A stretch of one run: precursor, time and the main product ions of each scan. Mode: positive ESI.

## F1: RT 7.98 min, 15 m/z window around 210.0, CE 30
57.0707 <27.78> 80.9484 <52.15> 95.0495 <28.78> 141.0004 <45.21>
149.0232 <47.12> 171.0138 <47.17> 186.9686 <35.79> 201.0244 <72.46>
202.9636 <100.00> 209.1533 <29.61>

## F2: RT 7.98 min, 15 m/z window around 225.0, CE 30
57.0707 <22.77> 81.0704 <23.06> 90.9771 <100.00> 93.0703 <26.93>
95.0496 <29.81> 95.0858 <27.71> 141.0003 <28.98> 185.0296 <33.91>
215.0400 <41.99> 224.1281 <32.15>

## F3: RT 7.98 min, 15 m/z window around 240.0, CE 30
57.0707 <36.57> 58.0659 <38.92> 81.0704 <22.75> 91.0581 <18.64>
95.0859 <24.99> 223.0633 <28.00> 226.8935 <16.52> 235.1686 <18.86>
237.0791 <100.00> 238.0798 <25.24>

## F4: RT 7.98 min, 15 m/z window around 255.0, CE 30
57.0706 <76.17> 69.0706 <39.92> 80.9484 <26.81> 81.0705 <41.87>
83.0860 <30.22> 95.0859 <45.65> 98.9845 <28.86> 109.1014 <34.79>
249.1845 <100.00> 251.1264 <29.44>

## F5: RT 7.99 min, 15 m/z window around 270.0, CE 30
51.9408 <39.65> 57.0707 <100.00> 69.0706 <42.97> 71.0862 <60.84>
81.0704 <49.49> 88.0762 <46.24> 95.0859 <63.53> 109.1014 <42.19>
218.8685 <71.04> 220.8848 <41.09>

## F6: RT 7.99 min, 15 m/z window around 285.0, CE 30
57.0707 <75.63> 69.0706 <65.82> 81.0705 <59.91> 83.0861 <49.73>
95.0860 <64.70> 149.0233 <67.92> 218.8685 <81.40> 220.8840 <81.74>
282.2783 <87.50> 284.2948 <100.00>

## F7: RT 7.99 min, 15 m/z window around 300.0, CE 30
57.0707 <81.40> 69.0705 <63.13> 81.0705 <51.51> 90.9771 <87.55>
95.0861 <59.57> 109.1015 <46.19> 218.8682 <100.00> 220.8850 <42.85>
226.8929 <41.58> 299.0627 <44.70>

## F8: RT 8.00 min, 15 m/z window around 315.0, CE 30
57.0706 <16.32> 59.0319 <14.56> 61.0111 <16.98> 75.0267 <26.20>
77.0423 <76.22> 79.0215 <26.61> 91.0578 <85.40> 93.0371 <100.00>
105.0733 <27.98> 313.2733 <15.76>

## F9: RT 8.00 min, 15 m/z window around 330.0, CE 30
57.0707 <14.07> 75.0267 <36.91> 77.0423 <17.46> 91.0579 <13.71>
93.0371 <100.00> 95.0860 <10.24> 325.2922 <28.03> 327.0760 <11.34>
328.3398 <13.20> 330.3374 <10.03>

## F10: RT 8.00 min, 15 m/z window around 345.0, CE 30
59.0319 <27.76> 61.0111 <24.52> 73.0474 <23.25> 75.0267 <43.14>
77.0423 <58.64> 91.0578 <61.82> 93.0370 <73.29> 105.0733 <23.65>
329.3230 <100.00> 330.3258 <27.91>

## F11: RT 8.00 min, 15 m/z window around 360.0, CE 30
57.0707 <29.05> 69.0706 <15.59> 71.0862 <22.49> 90.9771 <21.31>
93.0371 <50.78> 95.0859 <26.90> 109.1014 <15.77> 341.3044 <26.93>
353.2660 <100.00> 354.2700 <30.32>

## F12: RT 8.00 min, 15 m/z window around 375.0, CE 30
57.0706 <29.05> 75.0267 <31.47> 77.0424 <64.06> 79.0215 <21.25>
91.0579 <90.97> 93.0371 <100.00> 329.3231 <74.22> 343.3386 <72.27>
344.3426 <22.46> 357.3545 <39.82>

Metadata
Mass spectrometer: Thermo Q Exactive Orbitrap
Run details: material: small molecule standard mixes; run type: standard; method: positive ion mode, C18 reversed phase; sample source: standards (STD); chromatography: Reversed phase; Thermo Hypersil GOLD aQ C18 (100 x 2.1mm,1.9um); pulldowngroup: standards
Study: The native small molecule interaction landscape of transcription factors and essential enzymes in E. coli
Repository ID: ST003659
